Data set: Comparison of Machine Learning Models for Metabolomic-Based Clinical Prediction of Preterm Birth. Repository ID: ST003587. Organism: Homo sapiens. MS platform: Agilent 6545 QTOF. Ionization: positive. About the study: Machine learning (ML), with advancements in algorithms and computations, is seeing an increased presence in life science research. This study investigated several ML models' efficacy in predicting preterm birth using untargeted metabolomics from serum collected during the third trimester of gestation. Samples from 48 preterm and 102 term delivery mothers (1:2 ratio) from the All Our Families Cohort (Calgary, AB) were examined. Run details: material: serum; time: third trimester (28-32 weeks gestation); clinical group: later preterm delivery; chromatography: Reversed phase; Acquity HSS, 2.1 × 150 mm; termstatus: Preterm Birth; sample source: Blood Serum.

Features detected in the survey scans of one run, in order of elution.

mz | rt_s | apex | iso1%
267.169 | 203 | 2.8e2 | -
120.081 | 204 | 6.2e2 | -
321.142 | 204 | 5.3e2 | -
299.159 | 204 | 4.1e2 | -
239.147 | 204 | 5.4e2 | -
225.122 | 204 | 4.3e2 | -
287.110 | 204 | 2.9e2 | -
219.054 | 205 | 6.1e2 | -
107.966 | 205 | 3.7e2 | -
166.085 | 205 | 1.1e3 | -
107.542 | 205 | 3.7e2 | -
87.028 | 205 | 3.2e2 | -
173.018 | 206 | 6.3e2 | -
111.044 | 206 | 4.3e2 | -
569.292 | 206 | 3.7e2 | -
91.006 | 206 | 4.3e2 | -
180.064 | 206 | 3.7e2 | -
117.102 | 207 | 5.6e2 | -
201.109 | 207 | 3.7e2 | -
215.089 | 207 | 3.6e2 | -
478.251 | 207 | 4.6e2 | -
200.128 | 207 | 4.0e2 | -
241.154 | 207 | 3.0e2 | -
275.109 | 207 | 7.0e2 | -
394.233 | 207 | 7.0e2 | -
390.199 | 207 | 5.1e2 | -
130.065 | 208 | 1.1e3 | -
270.094 | 208 | 4.7e2 | -
441.330 | 208 | 4.7e2 | -
542.293 | 208 | 4.6e2 | -
306.039 | 208 | 3.4e2 | -
379.183 | 208 | 3.3e2 | -
117.058 | 208 | 3.1e2 | -
249.061 | 208 | 8.0e2 | -
289.049 | 208 | 6.4e2 | -
142.064 | 208 | 4.8e2 | -
267.133 | 208 | 4.8e2 | -
160.076 | 208 | 4.1e2 | -
143.072 | 208 | 5.6e2 | -
82.014 | 208 | 3.7e2 | -
256.115 | 209 | 2.7e2 | -
301.125 | 209 | 9.5e2 | -
200.090 | 209 | 3.8e2 | -
136.073 | 210 | 5.8e2 | -
197.128 | 210 | 2.7e2 | -
185.115 | 211 | 9.5e2 | -
269.099 | 211 | 4.2e2 | -
289.125 | 211 | 4.2e2 | -
172.053 | 211 | 3.2e2 | -
128.951 | 211 | 2.9e2 | -
173.107 | 212 | 4.1e2 | -
193.083 | 212 | 6.9e2 | -
237.159 | 212 | 6.2e2 | -
236.128 | 212 | 5.7e2 | -
233.063 | 212 | 5.4e2 | -
111.968 | 212 | 3.1e2 | -
410.227 | 213 | 4.6e2 | -
199.157 | 213 | 1.0e3 | -
445.241 | 213 | 5.6e2 | -
88.952 | 213 | 3.3e2 | -
231.170 | 213 | 5.5e2 | -
63.003 | 213 | 5.2e2 | -
506.245 | 213 | 4.7e2 | -
271.115 | 214 | 7.4e2 | -
97.991 | 214 | 2.5e2 | -
319.162 | 214 | 9.6e2 | -
167.067 | 214 | 6.6e2 | -
131.036 | 214 | 4.9e2 | -
327.078 | 214 | 4.5e2 | -
435.228 | 214 | 4.0e2 | -
100.112 | 214 | 3.9e2 | -
432.209 | 214 | 8.0e2 | -
187.096 | 214 | 6.7e2 | -
418.228 | 214 | 5.7e2 | -
150.044 | 214 | 5.1e2 | -
305.096 | 214 | 3.8e2 | -
193.045 | 214 | 2.8e2 | -
153.052 | 215 | 1.2e3 | -
209.078 | 215 | 1.1e3 | -
289.125 | 215 | 5.3e2 | -
390.199 | 215 | 4.1e2 | -
261.064 | 215 | 3.6e2 | -
96.520 | 215 | 3.1e2 | -
137.970 | 215 | 3.1e2 | -
542.293 | 215 | 6.5e2 | -
243.120 | 215 | 4.0e2 | -
100.998 | 215 | 3.2e2 | -
126.039 | 215 | 2.8e2 | -
209.128 | 216 | 7.3e2 | -
168.100 | 216 | 4.7e2 | -
153.028 | 216 | 3.6e2 | -
199.058 | 216 | 5.9e2 | -
128.951 | 216 | 3.2e2 | -
70.513 | 216 | 3.0e2 | -
184.169 | 216 | 6.4e2 | -
158.118 | 217 | 6.3e2 | -
221.078 | 217 | 4.9e2 | -
202.113 | 217 | 3.1e2 | -
132.102 | 217 | 7.6e2 | -
182.083 | 217 | 4.7e2 | -
